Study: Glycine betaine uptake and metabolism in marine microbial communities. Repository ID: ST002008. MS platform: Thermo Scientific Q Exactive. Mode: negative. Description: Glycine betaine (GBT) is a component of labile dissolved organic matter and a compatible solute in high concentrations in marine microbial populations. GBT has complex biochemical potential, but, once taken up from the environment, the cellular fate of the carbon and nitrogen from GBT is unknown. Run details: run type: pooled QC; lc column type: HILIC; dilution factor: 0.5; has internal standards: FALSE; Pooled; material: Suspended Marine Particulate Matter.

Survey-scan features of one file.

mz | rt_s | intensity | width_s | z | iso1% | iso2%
61.0270 | 828 | 3.0e5 | 19 | - | - | -
222.9298 | 828 | 1.7e5 | 10 | - | - | -
131.0354 | 829 | 3.6e5 | 7 | - | - | -
171.0669 | 829 | 3.6e5 | 7 | - | - | -
118.0400 | 829 | 3.4e5 | 6 | - | - | -
133.0509 | 829 | 2.4e5 | 6 | - | - | -
186.0780 | 829 | 2.0e5 | 18 | - | - | -
122.0349 | 829 | 2.0e5 | 5 | - | - | -
198.0782 | 829 | 1.4e5 | 9 | - | - | -
338.8962 | 829 | 9.6e4 | 12 | - | - | -
95.0239 | 830 | 1.8e5 | 5 | - | - | -
100.9845 | 831 | 3.3e5 | 25 | - | - | -
249.9702 | 831 | 1.6e5 | 18 | - | - | -
367.0360 | 831 | 1.4e5 | 11 | - | - | -
60.9737 | 833 | 1.5e5 | 7 | - | - | -
115.0391 | 833 | 1.3e5 | 19 | - | - | -
61.0269 | 834 | 2.9e5 | 12 | - | - | -
176.9320 | 834 | 2.7e5 | 9 | - | - | -
210.9080 | 834 | 1.6e5 | 5 | - | - | -
138.0188 | 834 | 1.0e5 | 7 | - | - | -
194.9303 | 835 | 2.1e5 | 8 | - | - | -
146.0715 | 835 | 1.2e5 | 7 | - | - | -
242.9042 | 835 | 9.5e4 | 7 | - | - | -
63.9995 | 836 | 1.7e5 | 7 | - | - | -
65.0133 | 837 | 5.2e5 | 10 | - | - | -
66.0085 | 837 | 2.9e5 | 6 | - | - | -
82.0399 | 837 | 2.1e5 | 11 | - | - | -
111.0553 | 837 | 2.1e5 | 14 | - | - | -
99.0188 | 837 | 2.0e5 | 6 | - | - | -
121.0396 | 837 | 1.2e5 | 7 | - | - | -
134.0350 | 839 | 3.2e5 | 21 | - | - | -
108.0192 | 839 | 2.7e5 | 6 | - | - | -
238.8787 | 839 | 1.8e5 | 6 | - | - | -
133.0509 | 840 | 2.7e5 | 9 | - | - | -
131.0353 | 841 | 3.3e5 | 11 | - | - | -
122.0349 | 841 | 2.9e5 | 14 | - | - | -
159.0668 | 841 | 2.8e5 | 14 | - | - | -
434.8141 | 841 | 2.1e5 | 9 | - | - | -
144.0558 | 841 | 2.0e5 | 5 | - | - | -
121.0509 | 842 | 3.6e5 | 16 | - | - | -
136.0505 | 842 | 3.6e5 | 12 | - | - | -
81.0446 | 842 | 3.0e5 | 13 | - | - | -
61.9981 | 842 | 2.8e5 | 7 | - | - | -
124.0506 | 842 | 2.1e5 | 9 | - | - | -
96.7136 | 842 | 1.6e5 | 4 | - | - | -
198.9269 | 843 | 1.7e5 | 5 | - | - | -
171.0669 | 844 | 4.0e5 | 11 | - | - | -
227.9949 | 844 | 3.8e5 | 8 | - | - | -
114.9352 | 844 | 3.0e5 | 41 | - | - | -
162.0665 | 844 | 2.3e5 | 11 | - | - | -
138.0663 | 844 | 1.7e5 | 11 | - | - | -
157.1226 | 845 | 3.4e5 | 16 | - | - | -
217.8973 | 845 | 2.7e5 | 15 | - | - | -
176.9969 | 845 | 2.6e5 | 6 | - | - | -
205.1595 | 845 | 2.5e5 | 27 | - | - | -
60.9570 | 845 | 2.3e5 | 8 | - | - | -
292.8953 | 846 | 4.0e5 | 11 | - | - | -
332.8380 | 847 | 2.1e5 | 11 | - | - | -
138.9367 | 847 | 3.3e5 | 22 | - | - | -
184.0068 | 847 | 3.2e5 | 9 | - | - | -
218.8936 | 847 | 2.7e5 | 16 | - | - | -
174.9368 | 847 | 2.4e5 | 26 | - | - | -
91.0210 | 847 | 2.3e5 | 18 | - | - | -
218.9050 | 848 | 2.7e5 | 16 | - | - | -
198.9185 | 848 | 2.4e5 | 17 | - | - | -
81.9520 | 849 | 3.0e5 | 15 | - | - | -
97.2047 | 852 | 4.9e5 | 5 | - | - | -
96.7141 | 852 | 4.6e5 | 12 | - | - | -
88.0028 | 855 | 2.0e5 | 19 | - | - | -
100.0391 | 857 | 1.3e5 | 8 | - | - | -
60.9738 | 858 | 1.6e5 | 16 | - | - | -
61.0359 | 861 | 3.4e5 | 74 | - | - | -
117.0182 | 861 | 1.5e5 | 25 | - | - | -
196.8850 | 862 | 2.4e5 | 15 | - | - | -
210.0591 | 862 | 1.8e5 | 22 | - | - | -
98.9657 | 863 | 1.4e5 | 21 | - | - | -
146.0240 | 863 | 1.3e5 | 6 | - | - | -
238.8789 | 864 | 2.2e5 | 5 | - | - | -
176.9320 | 865 | 2.2e5 | 13 | - | - | -
210.9080 | 865 | 1.1e5 | 7 | - | - | -
68.0130 | 866 | 4.7e5 | 17 | - | - | -
107.0433 | 866 | 3.0e5 | 13 | - | - | -
138.0663 | 866 | 2.6e5 | 7 | - | - | -
147.0668 | 866 | 2.1e5 | 12 | - | - | -
114.9351 | 866 | 1.9e5 | 55 | - | - | -
97.0396 | 866 | 1.8e5 | 17 | - | - | -
149.0460 | 866 | 1.6e5 | 13 | - | - | -
227.9974 | 867 | 1.8e5 | 5 | - | - | -
171.0669 | 868 | 3.0e5 | 21 | - | - | -
159.0668 | 868 | 2.4e5 | 17 | - | - | -
121.0397 | 868 | 1.6e5 | 10 | - | - | -
61.0026 | 868 | 3.3e5 | 6 | - | - | -
61.0098 | 868 | 1.8e5 | 12 | - | - | -
92.0242 | 870 | 4.4e5 | 13 | - | - | -
122.0349 | 870 | 3.1e5 | 14 | - | - | -
110.0348 | 870 | 2.1e5 | 9 | - | - | -
124.0506 | 870 | 2.1e5 | 14 | - | - | -
115.0390 | 871 | 1.6e5 | 18 | - | - | -
128.9670 | 871 | 1.4e5 | 13 | - | - | -
198.9556 | 871 | 8.6e4 | 6 | - | - | -
186.0780 | 872 | 2.5e5 | 15 | - | - | -
177.0776 | 872 | 1.5e5 | 7 | - | - | -
198.0782 | 872 | 1.5e5 | 8 | - | - | -
144.0558 | 872 | 1.4e5 | 10 | - | - | -
96.0080 | 872 | 1.3e5 | 17 | - | - | -
96.9686 | 873 | 2.5e5 | 25 | - | - | -
61.0057 | 874 | 1.6e5 | 11 | - | - | -
60.9664 | 875 | 2.1e5 | 5 | - | - | -
101.0233 | 875 | 1.4e5 | 26 | - | - | -
87.0188 | 875 | 1.2e5 | 6 | - | - | -
85.0284 | 876 | 1.0e5 | 5 | - | - | -
87.0076 | 878 | 1.9e5 | 19 | - | - | -
63.9994 | 878 | 1.6e5 | 12 | - | - | -
74.0235 | 878 | 1.6e5 | 39 | - | - | -
105.9348 | 878 | 1.5e5 | 71 | - | - | -
141.0005 | 878 | 1.0e5 | 16 | - | - | -
120.0557 | 882 | 4.7e5 | 8 | - | - | -
186.0780 | 882 | 2.3e5 | 11 | - | - | -
162.0665 | 882 | 2.1e5 | 9 | - | - | -
146.0715 | 882 | 1.4e5 | 18 | - | - | -
202.0730 | 882 | 1.4e5 | 6 | - | - | -
88.0028 | 882 | 1.2e5 | 7 | - | - | -
117.9277 | 882 | 8.3e4 | 8 | - | - | -
60.9668 | 883 | 3.0e5 | 11 | - | - | -
80.0105 | 884 | 1.6e5 | 22 | - | - | -
65.0133 | 886 | 4.6e5 | 10 | - | - | -
61.0269 | 886 | 3.4e5 | 17 | - | - | -
111.0553 | 886 | 1.7e5 | 18 | - | - | -
125.0346 | 886 | 1.2e5 | 11 | - | - | -
87.0188 | 886 | 1.1e5 | 8 | - | - | -
61.0169 | 887 | 2.9e5 | 35 | - | - | -
265.9103 | 887 | 1.7e5 | 8 | - | - | -
138.0663 | 887 | 1.6e5 | 16 | - | - | -
98.9656 | 887 | 1.1e5 | 7 | - | - | -
150.9586 | 888 | 6.9e4 | 7 | - | - | -
157.0512 | 890 | 4.1e5 | 15 | - | - | -
115.0390 | 890 | 1.3e5 | 26 | - | - | -
61.0270 | 894 | 3.1e5 | 25 | - | - | -
214.9334 | 895 | 1.7e5 | 48 | - | - | -
112.9981 | 895 | 1.1e5 | 8 | - | - | -
60.9667 | 896 | 4.4e5 | 11 | - | - | -
84.0079 | 896 | 1.8e5 | 76 | - | - | -
80.0105 | 897 | 1.3e5 | 22 | - | - | -
203.9285 | 897 | 1.3e5 | 8 | - | - | -
222.9297 | 897 | 1.2e5 | 13 | - | - | -
339.9045 | 898 | 1.8e5 | 69 | - | - | -
198.0781 | 898 | 1.6e5 | 13 | - | - | -
110.0348 | 898 | 1.6e5 | 9 | - | - | -
240.8708 | 898 | 1.3e5 | 11 | - | - | -
166.0536 | 898 | 1.3e5 | 49 | - | - | -
141.0005 | 898 | 1.1e5 | 6 | - | - | -
60.9790 | 899 | 2.4e5 | 16 | - | - | -
322.9189 | 899 | 1.3e5 | 11 | - | - | -
72.0079 | 900 | 1.0e5 | 7 | - | - | -
314.8813 | 900 | 9.5e4 | 9 | - | - | -
144.0557 | 902 | 1.7e5 | 9 | - | - | -
92.0494 | 902 | 1.7e5 | 47 | - | - | -
246.9300 | 902 | 1.4e5 | 61 | - | - | -
60.9738 | 902 | 1.4e5 | 10 | - | - | -
198.9556 | 902 | 1.4e5 | 29 | - | - | -
149.0460 | 902 | 1.4e5 | 12 | - | - | -
114.0185 | 902 | 1.6e5 | 7 | - | - | -
99.0189 | 903 | 1.7e5 | 11 | - | - | -
253.9027 | 903 | 1.2e5 | 22 | - | - | -
256.9110 | 904 | 1.2e5 | 19 | - | - | -
245.9138 | 905 | 1.3e5 | 10 | - | - | -
125.8986 | 905 | 7.7e4 | 5 | - | - | -
203.9284 | 906 | 1.2e5 | 17 | - | - | -
210.0783 | 906 | 1.1e5 | 9 | - | - | -
116.9334 | 906 | 1.1e5 | 8 | - | - | -
256.9468 | 907 | 1.6e5 | 55 | - | - | -
190.9744 | 909 | 2.5e5 | 30 | - | - | -
115.0390 | 909 | 1.2e5 | 14 | - | - | -
286.8889 | 910 | 1.0e5 | 23 | - | - | -
140.9647 | 911 | 3.9e5 | 89 | - | - | -
63.9995 | 912 | 1.9e5 | 30 | - | - | -
222.9298 | 912 | 1.1e5 | 19 | - | - | -
236.9148 | 912 | 1.1e5 | 19 | - | - | -
60.9667 | 913 | 2.5e5 | 6 | - | - | -
256.2362 | 913 | 1.0e5 | 5 | - | - | -
80.9156 | 913 | 1.0e5 | 6 | - | - | -
92.0494 | 914 | 1.2e5 | 11 | - | - | -
274.9093 | 916 | 1.6e5 | 20 | - | - | -
101.0233 | 916 | 9.7e4 | 19 | - | - | -
60.9790 | 917 | 2.3e5 | 19 | - | - | -
61.0044 | 917 | 2.3e5 | 34 | - | - | -
114.9350 | 917 | 2.0e5 | 13 | - | - | -
161.0459 | 917 | 1.8e5 | 8 | - | - | -
94.9631 | 917 | 9.1e4 | 9 | - | - | -
198.9556 | 918 | 1.2e5 | 8 | - | - | -
199.1697 | 918 | 9.2e4 | 6 | - | - | -
65.0134 | 919 | 4.9e5 | 10 | - | - | -
133.9841 | 919 | 1.8e5 | 114 | - | - | -
134.0714 | 920 | 1.3e5 | 10 | - | - | -
100.0392 | 920 | 1.3e5 | 8 | - | - | -
108.0385 | 920 | 9.8e4 | 6 | - | - | -
61.0270 | 921 | 3.3e5 | 73 | - | - | -
227.9952 | 921 | 2.1e5 | 5 | - | - | -
228.0888 | 921 | 1.0e5 | 8 | - | - | -
112.9982 | 921 | 9.7e4 | 8 | - | - | -
